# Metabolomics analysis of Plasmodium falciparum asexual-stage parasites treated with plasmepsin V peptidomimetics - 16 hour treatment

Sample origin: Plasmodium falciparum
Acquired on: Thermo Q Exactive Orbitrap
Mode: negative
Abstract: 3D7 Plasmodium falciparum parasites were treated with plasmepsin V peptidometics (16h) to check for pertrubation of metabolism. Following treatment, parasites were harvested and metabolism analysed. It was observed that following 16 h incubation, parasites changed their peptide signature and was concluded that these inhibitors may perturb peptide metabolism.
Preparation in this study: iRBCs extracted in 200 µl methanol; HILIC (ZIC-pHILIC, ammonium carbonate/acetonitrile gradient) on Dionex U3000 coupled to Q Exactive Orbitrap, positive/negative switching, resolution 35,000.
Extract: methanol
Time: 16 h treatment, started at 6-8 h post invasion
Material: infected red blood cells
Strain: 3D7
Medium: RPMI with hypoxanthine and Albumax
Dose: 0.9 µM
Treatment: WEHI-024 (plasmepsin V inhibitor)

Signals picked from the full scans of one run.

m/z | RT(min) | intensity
660.631 | 4.00 | 4.9e4
546.281 | 4.00 | 4.7e4
197.155 | 4.01 | 1.6e5
798.491 | 4.01 | 1.0e5
819.626 | 4.01 | 6.6e4
96.970 | 4.01 | 5.9e4
698.488 | 4.01 | 4.5e4
342.140 | 4.03 | 1.3e5
845.646 | 4.03 | 1.1e5
269.129 | 4.03 | 1.1e5
950.539 | 4.03 | 8.3e4
928.552 | 4.04 | 1.9e5
701.529 | 4.04 | 1.3e5
634.612 | 4.04 | 1.0e5
800.506 | 4.06 | 2.3e5
358.154 | 4.06 | 2.2e5
233.155 | 4.06 | 9.3e4
235.170 | 4.06 | 8.5e4
566.251 | 4.06 | 5.3e4
796.562 | 4.07 | 1.1e5
91.065 | 4.07 | 7.8e4
599.321 | 4.09 | 1.4e5
387.156 | 4.09 | 1.1e5
188.922 | 4.11 | 9.9e4
622.613 | 4.11 | 9.2e4
903.543 | 4.12 | 2.2e5
371.125 | 4.12 | 1.6e5
924.522 | 4.12 | 1.5e5
254.103 | 4.12 | 1.2e5
345.146 | 4.12 | 8.8e4
337.331 | 4.12 | 8.1e4
568.267 | 4.12 | 7.5e4
140.972 | 4.12 | 4.4e4
871.662 | 4.14 | 2.4e5
791.599 | 4.14 | 2.2e5
116.934 | 4.14 | 1.6e5
268.083 | 4.14 | 1.6e5
209.095 | 4.14 | 8.7e4
211.134 | 4.14 | 4.6e4
359.161 | 4.15 | 1.3e5
617.472 | 4.15 | 6.7e4
481.750 | 4.15 | 4.6e4
283.109 | 4.15 | 4.5e4
682.593 | 4.15 | 4.2e4
169.123 | 4.17 | 1.1e5
807.500 | 4.17 | 8.7e4
707.502 | 4.17 | 4.3e4
188.957 | 4.18 | 1.1e5
330.156 | 4.18 | 4.4e4
848.668 | 4.20 | 1.0e5
1008.503 | 4.20 | 7.7e4
305.122 | 4.20 | 7.2e4
255.247 | 4.20 | 4.4e4
238.108 | 4.21 | 1.4e5
616.472 | 4.21 | 1.3e5
474.314 | 4.21 | 6.8e4
188.967 | 4.21 | 6.7e4
193.124 | 4.21 | 6.6e4
327.135 | 4.23 | 2.4e5
528.309 | 4.23 | 1.2e5
848.529 | 4.23 | 5.6e4
334.880 | 4.23 | 4.5e4
813.544 | 4.24 | 1.1e5
146.980 | 4.24 | 7.2e4
227.129 | 4.24 | 4.2e4
675.651 | 4.26 | 7.6e4
201.113 | 4.26 | 7.1e4
850.611 | 4.26 | 4.1e4
526.292 | 4.27 | 1.2e5
489.362 | 4.27 | 8.3e4
424.343 | 4.27 | 6.4e4
482.254 | 4.29 | 1.3e5
613.393 | 4.29 | 1.0e5
359.125 | 4.29 | 8.6e4
173.118 | 4.31 | 1.7e5
690.324 | 4.31 | 1.5e5
330.120 | 4.31 | 1.3e5
957.656 | 4.31 | 9.1e4
605.329 | 4.31 | 4.5e4
417.768 | 4.31 | 4.2e4
464.315 | 4.32 | 2.3e5
381.203 | 4.32 | 1.6e5
239.140 | 4.32 | 1.3e5
666.325 | 4.32 | 1.1e5
375.156 | 4.32 | 8.1e4
297.125 | 4.32 | 7.3e4
676.662 | 4.32 | 4.7e4
554.348 | 4.32 | 4.4e4
253.098 | 4.32 | 4.4e4
112.986 | 4.34 | 1.2e5
650.641 | 4.34 | 1.2e5
478.199 | 4.34 | 1.1e5
562.277 | 4.34 | 6.7e4
90.061 | 4.34 | 6.4e4
604.325 | 4.35 | 1.9e5
327.117 | 4.35 | 1.6e5
524.277 | 4.35 | 1.5e5
437.267 | 4.35 | 1.4e5
679.505 | 4.35 | 1.4e5
785.544 | 4.35 | 9.7e4
459.249 | 4.35 | 9.4e4
187.098 | 4.35 | 4.2e4
570.338 | 4.37 | 2.4e5
238.596 | 4.37 | 2.2e5
409.236 | 4.37 | 1.7e5
448.307 | 4.37 | 1.5e5
341.115 | 4.37 | 1.2e5
462.300 | 4.37 | 8.9e4
465.318 | 4.37 | 8.7e4
568.364 | 4.37 | 8.6e4
522.259 | 4.37 | 8.4e4
484.328 | 4.37 | 8.0e4
487.270 | 4.37 | 4.3e4
606.340 | 4.38 | 2.0e5
741.526 | 4.38 | 1.6e5
498.261 | 4.38 | 1.5e5
544.310 | 4.38 | 1.2e5
688.308 | 4.38 | 7.7e4
474.345 | 4.38 | 7.0e4
541.333 | 4.38 | 4.3e4
242.176 | 4.40 | 2.0e5
558.332 | 4.40 | 1.8e5
502.291 | 4.40 | 1.0e5
712.302 | 4.40 | 7.9e4
479.298 | 4.41 | 2.1e5
398.328 | 4.41 | 8.6e4
570.379 | 4.41 | 6.9e4
207.139 | 4.41 | 4.5e4
540.331 | 4.43 | 2.3e5
277.018 | 4.43 | 1.7e5
435.251 | 4.43 | 1.1e5
554.311 | 4.43 | 8.9e4
669.344 | 4.43 | 8.5e4
96.970 | 4.43 | 7.5e4
283.109 | 4.43 | 7.2e4
436.283 | 4.44 | 2.2e5
474.261 | 4.44 | 1.6e5
457.235 | 4.44 | 1.0e5
431.218 | 4.44 | 1.0e5
450.264 | 4.44 | 6.8e4
662.291 | 4.46 | 1.5e5
397.076 | 4.46 | 9.9e4
327.619 | 4.46 | 8.5e4
578.309 | 4.48 | 2.2e5
526.317 | 4.48 | 1.6e5
271.166 | 4.48 | 1.1e5
672.630 | 4.48 | 7.8e4
839.567 | 4.48 | 7.4e4
100.997 | 4.48 | 7.2e4
208.098 | 4.48 | 4.4e4
542.346 | 4.49 | 1.5e5
299.104 | 4.49 | 1.4e5
789.550 | 4.49 | 1.1e5
227.167 | 4.49 | 9.3e4
185.119 | 4.49 | 4.1e4
357.083 | 4.51 | 2.2e5
353.112 | 4.51 | 8.4e4
297.153 | 4.51 | 7.9e4
622.612 | 4.51 | 4.1e4
187.007 | 4.52 | 1.9e5
277.144 | 4.52 | 1.1e5
298.094 | 4.52 | 6.5e4
737.493 | 4.52 | 6.3e4
268.606 | 4.54 | 1.2e5
298.114 | 4.54 | 9.5e4
538.220 | 4.54 | 9.2e4
542.309 | 4.54 | 8.2e4
266.067 | 4.54 | 7.9e4
558.244 | 4.54 | 6.6e4
192.067 | 4.55 | 2.3e5
141.092 | 4.55 | 1.6e5
167.108 | 4.55 | 9.1e4
260.590 | 4.57 | 1.7e5
526.220 | 4.57 | 1.4e5
224.056 | 4.57 | 1.4e5
262.606 | 4.57 | 9.9e4
188.910 | 4.57 | 8.8e4
213.113 | 4.57 | 8.0e4
122.952 | 4.57 | 7.1e4
122.958 | 4.57 | 6.1e4
228.951 | 4.57 | 4.7e4
145.087 | 4.58 | 1.7e5
120.045 | 4.58 | 1.6e5
668.931 | 4.58 | 8.9e4
222.077 | 4.58 | 8.3e4
816.541 | 4.58 | 7.3e4
100.978 | 4.58 | 4.5e4
94.980 | 4.60 | 2.3e5
127.077 | 4.60 | 1.6e5
271.108 | 4.60 | 1.3e5
783.464 | 4.60 | 8.6e4
210.041 | 4.60 | 8.0e4
215.129 | 4.60 | 6.4e4
162.056 | 4.60 | 5.7e4
667.423 | 4.61 | 2.4e5
194.082 | 4.61 | 1.4e5
201.113 | 4.61 | 1.2e5
173.118 | 4.61 | 1.1e5
227.092 | 4.61 | 9.1e4
226.072 | 4.61 | 7.8e4
154.087 | 4.63 | 2.3e5
193.051 | 4.63 | 2.3e5
196.061 | 4.63 | 2.1e5
411.274 | 4.63 | 2.1e5
373.141 | 4.63 | 1.6e5
183.103 | 4.63 | 1.4e5
639.343 | 4.63 | 1.1e5
246.593 | 4.63 | 1.1e5
345.109 | 4.63 | 8.3e4
169.087 | 4.63 | 5.0e4
157.087 | 4.65 | 2.2e5
557.293 | 4.65 | 2.2e5
189.113 | 4.65 | 2.0e5
227.129 | 4.65 | 1.9e5
579.277 | 4.65 | 1.9e5
226.109 | 4.65 | 1.9e5
254.590 | 4.65 | 1.7e5
171.067 | 4.65 | 1.6e5
170.082 | 4.65 | 1.5e5
185.082 | 4.65 | 1.4e5
272.113 | 4.65 | 1.3e5
129.056 | 4.65 | 1.3e5
510.188 | 4.65 | 1.1e5
187.061 | 4.65 | 1.1e5
175.098 | 4.65 | 1.1e5
217.108 | 4.65 | 1.0e5
215.093 | 4.65 | 5.9e4
159.066 | 4.65 | 5.5e4
199.098 | 4.65 | 5.0e4
270.098 | 4.65 | 4.2e4
389.134 | 4.66 | 2.2e5
143.071 | 4.66 | 2.0e5
342.140 | 4.66 | 1.3e5
157.051 | 4.66 | 1.3e5
203.092 | 4.66 | 1.0e5
329.114 | 4.66 | 6.1e4
569.265 | 4.66 | 5.3e4
145.051 | 4.66 | 4.3e4
261.137 | 4.68 | 1.1e5
257.151 | 4.68 | 4.3e4
224.166 | 4.69 | 2.0e5
188.922 | 4.69 | 1.9e5
143.035 | 4.69 | 9.7e4
140.972 | 4.69 | 4.5e4
121.030 | 4.71 | 1.0e5
222.915 | 4.71 | 4.3e4
169.098 | 4.74 | 2.3e5
695.511 | 4.74 | 1.4e5
515.851 | 4.74 | 1.1e5
273.925 | 4.74 | 9.9e4
325.904 | 4.74 | 8.0e4
495.842 | 4.74 | 7.8e4
674.647 | 4.74 | 6.5e4
185.112 | 4.74 | 6.0e4
145.979 | 4.75 | 1.8e5
268.117 | 4.75 | 8.9e4
715.513 | 4.75 | 8.5e4
142.982 | 4.75 | 8.1e4
128.035 | 4.75 | 6.5e4
101.989 | 4.79 | 1.5e5
179.059 | 4.79 | 8.7e4
141.982 | 4.79 | 8.1e4
700.530 | 4.79 | 8.1e4
296.908 | 4.80 | 2.0e5
228.969 | 4.80 | 9.9e4
100.996 | 4.80 | 5.9e4
740.523 | 4.82 | 1.5e5
250.037 | 4.82 | 8.9e4
767.417 | 4.82 | 8.6e4
714.509 | 4.83 | 1.9e5
122.958 | 4.83 | 1.2e5
171.139 | 4.83 | 9.5e4
122.983 | 4.83 | 9.0e4
208.954 | 4.85 | 1.8e5
124.972 | 4.85 | 1.5e5
749.763 | 4.86 | 7.3e4
185.971 | 4.88 | 2.1e5
359.125 | 4.88 | 1.7e5
334.918 | 4.88 | 5.1e4
122.975 | 4.89 | 6.2e4
666.281 | 4.89 | 5.6e4
206.047 | 4.91 | 1.2e5
100.992 | 4.91 | 7.6e4
377.135 | 4.91 | 6.6e4
123.971 | 4.93 | 2.2e5
295.406 | 4.94 | 1.4e5
707.772 | 4.96 | 8.3e4
758.763 | 4.96 | 8.0e4
188.911 | 4.97 | 1.9e5
122.951 | 4.97 | 1.3e5
188.972 | 4.97 | 1.3e5
100.973 | 4.97 | 1.2e5
228.975 | 4.97 | 1.1e5
188.962 | 4.97 | 9.8e4
749.764 | 4.97 | 8.7e4
420.877 | 4.97 | 7.9e4
705.796 | 4.97 | 5.9e4
402.872 | 4.99 | 1.9e5
621.816 | 4.99 | 1.1e5
163.964 | 4.99 | 9.7e4
290.029 | 4.99 | 8.4e4
100.993 | 4.99 | 8.4e4
524.869 | 4.99 | 7.1e4
294.938 | 4.99 | 6.9e4
377.983 | 4.99 | 6.7e4
222.915 | 4.99 | 6.6e4
864.725 | 4.99 | 6.6e4
188.906 | 5.00 | 1.1e5
716.789 | 5.00 | 5.9e4
188.925 | 5.02 | 1.8e5
832.512 | 5.02 | 1.0e5
269.928 | 5.02 | 7.5e4
719.265 | 5.02 | 6.4e4
168.962 | 5.04 | 9.6e4
560.316 | 5.04 | 7.0e4
228.901 | 5.05 | 7.9e4
772.247 | 5.05 | 5.7e4
847.591 | 5.07 | 5.8e4
186.972 | 5.08 | 1.3e5
125.900 | 5.08 | 1.1e5
303.909 | 5.08 | 1.0e5
100.996 | 5.08 | 7.2e4
206.982 | 5.08 | 4.4e4
188.968 | 5.10 | 1.2e5
833.518 | 5.10 | 7.6e4
613.300 | 5.10 | 6.6e4
747.789 | 5.10 | 6.5e4
156.943 | 5.10 | 6.4e4
334.919 | 5.10 | 4.7e4
348.888 | 5.12 | 1.3e5
188.916 | 5.12 | 9.2e4
228.888 | 5.12 | 7.4e4
878.707 | 5.12 | 6.4e4
122.033 | 5.13 | 6.1e4
1089.632 | 5.13 | 5.1e4
495.841 | 5.15 | 1.1e5
122.958 | 5.15 | 1.1e5
228.969 | 5.15 | 9.0e4
736.799 | 5.15 | 7.4e4
123.902 | 5.16 | 1.5e5
212.075 | 5.16 | 5.5e4
696.777 | 5.18 | 1.1e5
674.648 | 5.18 | 5.6e4
630.835 | 5.20 | 8.8e4
167.058 | 5.20 | 6.4e4
368.884 | 5.21 | 1.3e5
1116.643 | 5.21 | 6.3e4
739.260 | 5.21 | 6.2e4
100.002 | 5.21 | 4.6e4
848.666 | 5.23 | 7.5e4
314.918 | 5.24 | 1.1e5
116.934 | 5.24 | 9.5e4
122.000 | 5.24 | 8.4e4
193.123 | 5.24 | 6.7e4
188.954 | 5.26 | 1.5e5
228.908 | 5.26 | 1.4e5
833.744 | 5.26 | 8.3e4
164.964 | 5.26 | 6.5e4
728.560 | 5.29 | 1.1e5
873.380 | 5.29 | 9.0e4
674.798 | 5.29 | 8.9e4
849.606 | 5.29 | 7.2e4
855.729 | 5.29 | 6.3e4
789.551 | 5.29 | 6.3e4
845.232 | 5.29 | 4.6e4
294.938 | 5.31 | 6.3e4
379.890 | 5.31 | 6.0e4
928.723 | 5.31 | 5.9e4
313.918 | 5.32 | 1.8e5
188.957 | 5.32 | 1.8e5
122.977 | 5.32 | 1.1e5
312.011 | 5.32 | 1.0e5
235.170 | 5.32 | 5.9e4
825.228 | 5.32 | 5.7e4
694.808 | 5.34 | 1.0e5
547.828 | 5.34 | 5.7e4
1089.640 | 5.34 | 4.7e4
507.835 | 5.35 | 1.4e5
723.515 | 5.35 | 5.0e4
188.972 | 5.37 | 1.3e5
284.268 | 5.37 | 9.5e4
188.911 | 5.37 | 8.9e4
116.934 | 5.37 | 6.6e4
599.833 | 5.37 | 6.0e4
666.281 | 5.39 | 8.6e4
170.997 | 5.39 | 7.2e4
228.901 | 5.39 | 6.5e4
334.918 | 5.39 | 4.2e4
146.980 | 5.40 | 1.0e5
873.379 | 5.40 | 7.4e4
580.814 | 5.40 | 6.3e4
813.736 | 5.42 | 7.2e4
641.824 | 5.42 | 6.3e4
652.791 | 5.45 | 8.0e4
878.212 | 5.45 | 7.3e4
228.969 | 5.47 | 8.5e4
719.263 | 5.47 | 8.2e4
122.958 | 5.48 | 1.0e5
686.282 | 5.48 | 9.9e4
122.982 | 5.48 | 9.5e4
